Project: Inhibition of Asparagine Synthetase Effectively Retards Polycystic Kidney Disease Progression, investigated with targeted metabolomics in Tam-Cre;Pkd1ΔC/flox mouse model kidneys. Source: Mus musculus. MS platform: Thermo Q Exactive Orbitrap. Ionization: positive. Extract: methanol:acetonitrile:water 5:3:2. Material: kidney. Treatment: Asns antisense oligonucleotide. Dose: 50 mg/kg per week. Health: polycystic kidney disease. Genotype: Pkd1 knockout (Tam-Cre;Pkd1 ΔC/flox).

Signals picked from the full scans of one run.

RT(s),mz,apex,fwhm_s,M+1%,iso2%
141,628.385,2.5e5,1,43,-
141,715.814,1.7e5,2,75,-
141,584.358,1.4e5,1,-,-
141,554.288,9.5e4,1,-,-
141,563.633,8.6e4,2,-,-
141,527.905,7.7e4,4,-,-
141,563.382,7.2e4,2,-,-
141,713.445,1.6e6,1,42,10
141,78.722,3.5e5,1,-,-
141,729.419,2.4e5,1,-,-
141,200.201,2.3e5,2,-,-
141,445.120,1.5e5,6,-,-
141,204.138,1.3e5,1,-,-
141,286.310,1.2e5,6,-,-
141,736.521,9.6e4,1,-,-
142,440.358,7.9e5,2,29,-
142,73.830,7.2e5,1,-,-
142,685.393,4.8e5,1,41,-
142,445.314,3.7e5,2,-,-
142,198.185,3.5e5,1,25,-
142,73.941,2.7e5,1,-,-
142,647.437,1.9e5,1,-,-
142,730.824,1.6e5,3,-,-
142,702.791,1.2e5,3,94,-
142,422.347,9.5e4,2,-,-
142,540.332,8.6e4,1,-,-
142,162.104,4.7e5,1,-,-
142,417.345,4.6e5,2,22,-
142,671.788,2.5e5,2,111,-
142,365.136,2.0e5,2,-,-
142,686.464,1.9e5,2,107,-
142,300.290,1.1e5,3,-,-
142,732.476,8.4e4,3,-,-
142,529.880,7.0e4,4,86,-
142,452.373,1.5e6,4,32,-
142,68.938,9.8e5,1,-,-
142,641.366,6.9e5,2,29,-
142,379.305,4.1e5,2,30,-
142,69.049,3.4e5,1,-,-
142,603.411,3.2e5,1,-,-
142,648.468,2.9e5,1,39,-
142,424.363,2.8e5,2,-,-
142,701.139,2.3e5,2,82,-
142,88.076,2.3e5,83,-,-
142,688.115,1.8e5,2,101,-
142,99.014,1.4e5,2,-,-
142,817.560,1.1e5,2,-,-
142,152.995,7.4e4,5,-,-
143,313.235,1.6e6,2,16,-
143,97.076,1.4e6,1,5,-
143,597.340,1.1e6,1,32,-
143,308.280,1.1e6,2,15,-
143,291.253,9.3e5,2,14,-
143,380.337,7.6e5,2,18,-
143,122.071,7.0e5,12,-,-
143,604.442,5.6e5,1,37,-
143,559.384,5.2e5,1,22,-
143,136.087,4.8e5,1,-,-
143,478.322,4.7e5,5,-,-
143,378.321,3.1e5,2,-,-
143,372.347,2.7e5,5,24,-
143,757.557,2.5e5,4,-,-
143,602.426,2.1e5,1,-,-
143,642.438,2.0e5,2,116,-
143,658.765,2.0e5,2,149,-
143,336.311,1.8e5,2,-,-
143,120.056,1.7e5,2,-,-
143,117.066,1.6e5,2,-,-
143,138.066,1.6e5,2,-,-
143,373.235,1.6e5,2,-,-
143,644.089,1.6e5,2,116,-
143,673.440,1.5e5,2,103,-
143,115.087,1.5e5,11,-,-
143,527.403,1.4e5,3,-,-
143,181.108,1.1e5,6,-,-
143,179.129,1.1e5,7,-,-
143,137.082,1.1e5,9,-,-
143,180.124,1.0e5,12,-,-
143,149.095,9.4e4,11,-,-
143,467.102,9.1e4,5,-,-
143,111.075,8.9e4,15,-,-
143,717.466,8.3e4,2,-,-
143,100.510,7.8e4,5,-,-
143,385.346,7.5e4,9,-,-
143,163.098,1.1e6,5,-,-
143,98.071,4.5e5,1,-,-
143,161.082,3.2e5,9,-,-
143,100.063,2.8e5,5,-,-
143,160.074,2.5e5,4,-,-
143,657.113,2.1e5,3,143,-
143,135.079,2.1e5,4,-,-
143,175.098,1.6e5,3,-,-
143,200.093,1.6e5,4,-,-
143,334.295,1.6e5,2,-,-
143,177.077,1.6e5,2,-,-
143,150.103,1.4e5,4,-,-
143,152.082,1.3e5,9,-,-
143,190.109,1.3e5,14,-,-
143,124.051,1.2e5,3,-,-
143,108.056,1.2e5,3,-,-
143,188.093,1.1e5,7,-,-
143,165.077,1.1e5,2,-,-
143,675.092,9.9e4,2,-,-
143,67.042,8.3e4,8,-,-
143,202.078,9.3e5,52,-,-
143,560.416,8.6e5,1,36,-
143,553.314,8.2e5,1,34,-
143,515.358,6.0e5,1,-,-
143,514.374,4.6e5,1,-,-
143,558.400,3.5e5,1,-,-
143,627.762,2.6e5,3,78,-
143,221.154,1.8e5,2,-,-
143,646.075,7.5e4,3,-,-
143,516.390,1.1e6,2,33,-
143,421.233,7.2e5,2,20,-
143,471.332,6.8e5,2,26,-
143,509.287,4.3e5,2,-,-
144,472.363,1.5e6,1,30,-
144,427.305,9.1e5,1,24,-
144,470.348,5.2e5,2,35,-
144,465.261,5.0e5,1,28,-
144,109.076,2.1e5,12,-,-
144,70.065,2.0e5,4,-,-
144,629.414,1.3e5,2,131,-
144,271.154,1.2e5,1,-,-
144,505.390,1.1e5,4,-,-
144,141.066,7.1e4,7,-,-
144,383.279,1.6e6,1,26,-
144,428.337,1.5e6,1,21,-
144,426.321,6.4e5,1,31,-
144,598.411,1.9e5,3,-,-
144,613.086,1.9e5,2,78,-
144,479.325,1.8e5,4,-,-
144,600.063,1.5e5,2,-,-
144,614.738,1.4e5,3,78,-
144,507.867,1.1e5,2,-,-
144,306.264,9.5e4,1,-,-
144,586.056,8.7e4,3,-,-
144,384.311,4.4e5,1,28,-
144,382.295,4.0e5,2,23,-
144,96.068,3.7e5,4,-,-
144,129.066,3.2e5,5,-,-
144,227.128,2.8e5,1,-,-
144,138.103,2.7e5,4,-,-
144,377.209,2.1e5,1,-,-
144,96.056,2.0e5,5,-,-
144,148.087,1.8e5,6,-,-
144,585.387,1.4e5,3,93,-
144,72.044,1.3e5,4,-,-
144,68.049,1.1e5,3,-,-
144,84.056,8.6e4,11,-,-
144,661.411,1.2e5,1,110,-
144,288.199,1.1e5,2,-,-
145,114.074,2.7e5,4,-,-
145,639.397,2.0e5,1,77,-
145,598.746,1.4e5,3,60,-
145,123.079,9.1e5,4,-,-
145,279.159,7.7e5,1,19,-
145,149.023,2.5e5,2,-,-
145,583.736,1.6e5,3,94,-
145,108.068,1.5e5,11,-,-
145,121.064,1.4e5,10,-,-
145,736.484,1.2e5,1,47,-
145,112.063,7.0e4,7,-,-
145,617.385,2.3e5,2,69,-
145,569.060,1.8e5,2,93,-
145,619.862,1.1e5,1,75,-
145,556.371,9.3e4,2,-,-
145,541.695,7.7e4,4,-,-
146,595.372,2.5e5,2,80,-
146,692.458,2.4e5,1,-,-
146,195.174,2.0e5,1,-,-
146,239.664,1.7e5,5,-,-
146,414.358,1.7e5,6,-,-
146,597.849,1.5e5,1,87,-
146,570.712,1.3e5,2,69,-
146,554.385,1.2e5,2,125,-
146,258.243,9.7e4,3,-,-
146,502.348,9.1e4,1,-,-
146,478.293,8.4e4,3,-,-
146,90.008,7.4e4,4,-,-
146,177.164,3.6e5,1,-,-
146,540.044,1.0e5,3,-,-
146,415.303,9.8e4,4,-,-
146,573.358,3.1e5,1,49,-
146,648.432,3.1e5,1,44,-
146,575.836,1.9e5,1,75,-
146,778.536,1.2e5,6,-,-
146,526.686,7.4e4,2,108,-
146,87.092,1.3e6,1,-,-
146,604.406,5.2e5,1,45,-
146,112.087,5.0e5,4,-,-
146,153.113,4.9e5,9,-,-
146,174.128,2.7e5,109,-,-
146,551.345,2.7e5,1,67,-
146,113.107,2.1e5,4,-,-
146,553.823,1.6e5,1,65,-
146,101.108,1.5e5,2,-,-
146,125.107,1.3e5,7,-,-
146,410.348,1.1e5,3,-,-
146,556.037,9.3e4,3,-,-
146,541.361,7.9e4,3,-,-
146,128.082,7.9e4,8,-,-
146,525.034,7.8e4,2,112,-
147,111.092,7.5e5,4,7,-
147,107.061,1.8e5,6,-,-
147,371.277,1.6e5,4,27,-
147,140.118,1.6e5,2,-,-
147,531.810,1.1e5,1,-,-
147,539.709,8.6e4,3,-,-
147,609.361,8.6e4,1,-,-
147,483.376,7.6e4,3,63,-
147,349.295,7.1e4,3,-,-
147,565.335,2.0e5,1,-,-
147,327.251,1.0e5,3,-,-
147,658.474,7.6e4,1,-,-
147,560.379,8.2e5,1,36,-
147,530.288,3.4e5,2,26,-
147,614.448,1.2e5,1,-,-
147,371.101,8.9e4,4,-,-
147,734.508,8.8e4,2,94,-
147,111.522,8.2e4,6,-,-
147,322.295,8.1e4,3,-,-
147,856.584,7.0e4,7,-,-
147,516.353,8.4e5,1,30,-
147,521.308,3.4e5,1,-,-
147,712.495,7.3e4,2,90,-
148,502.293,1.1e6,3,25,5
148,570.421,1.6e5,1,-,-
148,952.579,1.2e5,1,52,-
148,278.610,8.4e4,2,-,-
148,727.501,8.4e4,1,-,-
148,366.321,1.8e5,4,26,-
148,908.552,1.3e5,1,54,-
148,524.275,1.3e5,3,32,-
148,380.301,1.1e5,2,-,-
148,283.263,8.6e4,3,-,-
148,531.350,8.4e4,1,-,-
148,385.256,7.3e4,2,-,-
148,472.327,6.2e5,1,30,-
148,477.282,3.6e5,1,26,-
148,526.395,1.6e5,1,-,-
148,722.505,1.2e5,2,-,-
148,482.369,1.7e5,1,-,-
148,487.324,1.6e5,1,-,-
148,864.526,1.2e5,2,-,-
148,865.530,1.1e5,1,-,-
148,618.421,7.8e4,1,-,-
149,428.301,4.0e5,1,25,-
149,433.256,3.2e5,2,30,-
149,443.298,2.0e5,1,-,-
149,678.477,1.4e5,2,29,-
149,425.215,6.4e5,3,23,-
149,315.174,2.7e5,1,-,-
149,438.342,1.6e5,1,-,-
149,440.385,1.5e5,1,-,-
149,114.103,1.1e5,2,-,-
149,462.367,7.3e4,1,-,-
149,399.272,3.2e5,1,-,-
149,634.453,1.8e5,2,42,-
149,394.316,1.4e5,1,-,-
149,820.500,1.3e5,2,56,-
149,384.274,1.2e5,1,-,-
149,574.395,8.9e4,1,-,-
149,350.290,8.1e4,1,-,-
150,355.245,2.5e5,1,-,-
150,590.426,2.1e5,2,31,-
150,776.473,1.4e5,1,44,-
150,389.230,1.3e5,1,-,-
150,639.447,8.4e4,1,-,-
150,595.382,7.1e4,2,-,-
150,732.447,9.4e4,1,54,-
150,110.071,1.7e6,12,-,-
150,128.118,1.3e6,2,6,-
150,101.071,1.2e6,9,-,-
150,126.103,9.5e5,2,-,-
150,95.061,5.6e5,8,-,-
150,149.082,3.2e5,12,-,-
150,131.082,3.2e5,2,-,-
150,142.098,1.4e5,4,-,-
150,617.435,8.5e4,1,88,-
150,630.479,8.4e4,3,-,-
150,850.251,3.7e5,8,-,-
150,546.400,2.8e5,2,26,-
150,502.374,2.8e5,2,29,-
150,104.107,1.3e5,1,-,-
150,595.421,1.1e5,1,61,-
150,586.453,1.1e5,2,-,-
150,855.207,1.0e5,9,74,58
150,688.421,9.6e4,1,-,-
150,551.356,9.2e4,2,-,-
150,486.342,7.1e4,1,-,-
151,637.494,2.8e5,2,42,-
151,507.329,1.6e5,2,36,-
151,659.476,1.4e5,2,56,-
151,144.982,8.1e5,45,5,-
151,458.348,2.4e5,2,31,-
151,463.303,2.2e5,2,29,-
151,542.427,1.2e5,2,-,-
151,99.014,8.0e4,2,-,-
151,111.522,7.8e4,1,-,-
151,419.277,1.8e5,2,25,-
151,414.321,1.7e5,2,21,-
151,573.408,1.2e5,1,49,-
151,190.135,2.6e5,2,-,-
151,498.400,1.1e5,4,-,-
151,375.251,8.7e4,2,-,-
151,370.295,8.6e4,2,-,-
152,551.395,1.1e5,1,69,-
152,454.374,1.2e5,2,-,-
152,529.382,1.2e5,1,57,-
152,410.348,1.3e5,2,-,-
152,214.216,8.6e4,1,-,-
153,415.303,1.3e5,2,-,-
153,371.277,1.6e5,1,-,-
153,366.321,1.5e5,2,-,-
153,463.131,1.4e5,1,35,-
153,507.369,1.4e5,2,54,-
153,509.846,1.1e5,1,46,-
153,194.140,9.8e4,4,-,-
153,445.120,7.4e4,2,-,-
153,853.250,9.3e4,9,58,-
153,480.157,8.7e4,1,-,-
153,851.252,2.4e5,8,-,-
153,327.251,2.1e5,2,-,-
153,485.356,1.9e5,2,61,-
153,322.295,1.2e5,1,-,-
153,487.833,1.1e5,1,47,-
153,305.269,8.8e4,2,-,-
154,463.343,2.2e5,2,50,-
154,465.820,1.7e5,1,-,-
154,111.522,7.6e4,4,-,-
154,110.071,1.4e6,3,-,-
154,87.092,1.4e6,2,-,-
154,98.512,1.2e6,2,-,-
154,128.118,1.2e6,2,-,-
154,97.076,1.2e6,2,-,-
154,101.071,1.0e6,7,3,-
154,126.103,9.1e5,2,-,-
154,111.092,8.6e5,2,-,-
154,112.087,5.1e5,4,-,-
154,136.087,3.7e5,2,-,-
154,99.092,3.5e5,2,-,-
154,151.098,3.3e5,7,-,-
154,86.080,3.0e5,2,-,-
154,138.103,3.0e5,2,-,-
154,115.050,2.8e5,2,-,-
154,129.066,2.7e5,2,-,-
154,140.118,1.6e5,1,-,-
154,108.068,1.5e5,4,-,-
154,125.107,1.3e5,9,-,-
154,531.408,1.3e6,6,34,5
154,553.390,1.0e6,6,31,6
154,688.521,3.0e5,2,-,-
154,576.466,1.6e5,6,-,-
154,443.807,1.4e5,2,46,-
154,441.330,1.0e5,2,-,-
154,693.476,8.0e4,4,-,-
155,852.250,1.9e5,8,-,-
155,224.056,1.8e5,1,-,-
155,569.364,1.6e5,4,31,-
155,649.450,1.4e5,2,35,-
155,644.495,6.4e5,2,36,8
156,600.468,1.1e6,2,35,7
156,378.321,3.2e5,2,19,-
156,605.424,2.6e5,2,35,-
156,776.575,7.6e4,1,-,-
156,654.332,7.4e5,2,42,8
156,659.288,3.9e5,2,34,-
156,732.547,2.0e5,2,40,-
157,561.397,6.0e5,2,30,6
157,202.135,5.5e5,2,13,-
157,637.306,5.1e5,1,36,-
157,682.364,2.1e5,1,40,-
157,680.348,1.8e5,1,-,-
157,533.345,1.1e5,2,-,-
157,577.371,8.8e4,2,-,-
157,218.130,7.8e4,1,-,-
157,737.502,7.1e4,1,-,-
157,140.082,1.6e6,3,-,-
157,517.371,8.8e5,2,28,-
157,688.521,3.0e5,2,40,-
157,113.107,1.9e5,1,-,-
157,152.118,1.1e5,5,-,-
157,564.429,1.1e5,4,30,-
157,540.447,7.1e4,2,-,-
157,569.385,1.7e5,6,43,-
157,135.079,1.2e5,2,-,-
158,473.345,1.3e6,2,31,5
158,407.279,1.0e5,2,-,-
158,398.233,9.4e4,1,-,-
158,239.149,7.9e4,3,-,-
158,496.421,1.4e5,2,37,-
158,305.303,1.1e5,8,-,-
158,407.337,1.1e5,2,-,-
158,489.319,1.1e5,3,-,-
158,451.363,6.9e4,3,-,-
158,363.311,4.4e5,3,20,-
158,452.395,1.7e5,2,-,-
158,450.379,7.3e4,2,-,-
